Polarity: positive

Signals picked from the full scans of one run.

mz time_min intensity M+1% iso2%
603.330 7.64 6.2e1 - -
119.092 7.64 5.7e1 - -
109.106 7.64 2.0e1 - -
137.100 7.64 2.0e1 - -
409.304 7.64 2.0e1 - -
123.087 7.64 1.9e1 - -
867.422 7.64 1.5e1 - -
119.088 7.65 6.3e1 - -
480.237 7.65 5.9e1 - -
453.288 7.65 5.7e1 - -
121.105 7.65 4.8e1 - -
569.372 7.65 3.6e1 - -
237.154 7.65 3.2e1 - -
866.398 7.65 3.2e1 - -
467.280 7.65 2.1e1 - -
507.397 7.65 2.1e1 - -
868.422 7.65 1.9e1 - -
594.304 7.65 1.6e1 - -
984.480 7.65 1.6e1 72 -
752.331 7.65 1.5e1 - -
570.366 7.65 1.4e1 - -
137.138 7.66 6.3e1 - -
268.080 7.67 2.9e1 - -
280.102 7.67 2.2e1 - -
141.097 7.67 1.7e1 - -
111.086 7.67 1.1e1 - -
167.145 7.68 2.7e1 - -
239.073 7.68 1.9e1 - -
566.314 7.68 1.6e1 - -
113.099 7.68 1.2e1 - -
602.325 7.69 2.9e1 - -
452.238 7.70 2.6e1 - -
112.964 7.70 1.1e1 - -
102.096 7.71 1.8e1 - -
750.301 7.72 2.2e1 - -
453.270 7.75 2.3e1 - -
467.271 7.75 1.2e1 - -
297.104 7.76 1.2e1 - -
130.973 7.80 3.3e1 - -
113.970 7.81 4.7e1 13 24
155.001 7.81 3.2e1 - -
112.021 7.81 3.1e1 - -
128.955 7.82 3.9e1 - -
139.994 7.82 1.5e1 - -
142.968 7.82 1.3e1 - -
158.969 7.83 6.2e1 - -
552.338 7.83 5.7e1 - -
111.525 7.83 1.1e1 - -
155.007 7.85 3.4e1 - -
112.019 7.85 2.7e1 - -
524.275 7.85 2.1e1 - -
683.269 7.85 1.6e1 - -
682.277 7.86 4.2e1 - -
603.355 7.86 3.5e1 - -
258.239 7.86 3.2e1 - -
576.211 7.86 2.2e1 - -
102.093 7.86 1.6e1 - -
249.064 7.87 2.5e1 - -
351.216 7.87 1.1e1 - -
682.292 7.88 3.8e1 - -
684.273 7.88 2.8e1 - -
532.298 7.89 5.7e1 - -
513.285 7.89 4.7e1 - -
679.279 7.89 3.5e1 - -
130.973 7.89 3.4e1 - -
641.237 7.89 2.7e1 - -
1223.582 7.89 2.4e1 - -
127.039 7.89 1.3e1 - -
513.295 7.90 5.2e1 - -
485.299 7.90 3.9e1 - -
566.315 7.90 2.5e1 - -
186.962 7.90 2.4e1 - -
231.056 7.90 1.9e1 - -
311.229 7.90 1.5e1 - -
636.241 7.91 4.6e1 - -
302.259 7.91 4.3e1 - -
1186.680 7.91 2.1e1 88 -
529.284 7.92 2.9e1 - -
110.022 7.92 2.7e1 - -
565.305 7.92 3.6e1 - -
583.307 7.92 1.9e1 - -
113.968 7.93 5.6e1 - -
299.241 7.93 5.2e1 - -
511.282 7.93 2.7e1 - -
548.301 7.93 1.9e1 - -
155.003 7.94 3.9e1 - -
112.021 7.94 3.1e1 - -
641.251 7.95 2.4e1 - -
115.969 7.96 1.6e1 - -
682.278 7.97 3.0e1 - -
273.220 7.97 2.3e1 - -
485.297 7.98 3.6e1 31 -
551.318 7.98 3.5e1 - -
111.523 7.98 1.3e1 - -
603.363 7.99 2.1e1 - -
186.966 8.00 3.5e1 - -
184.985 8.00 1.6e1 - -
169.987 8.00 1.5e1 - -
908.314 8.00 1.2e1 - -
139.993 8.00 1.2e1 - -
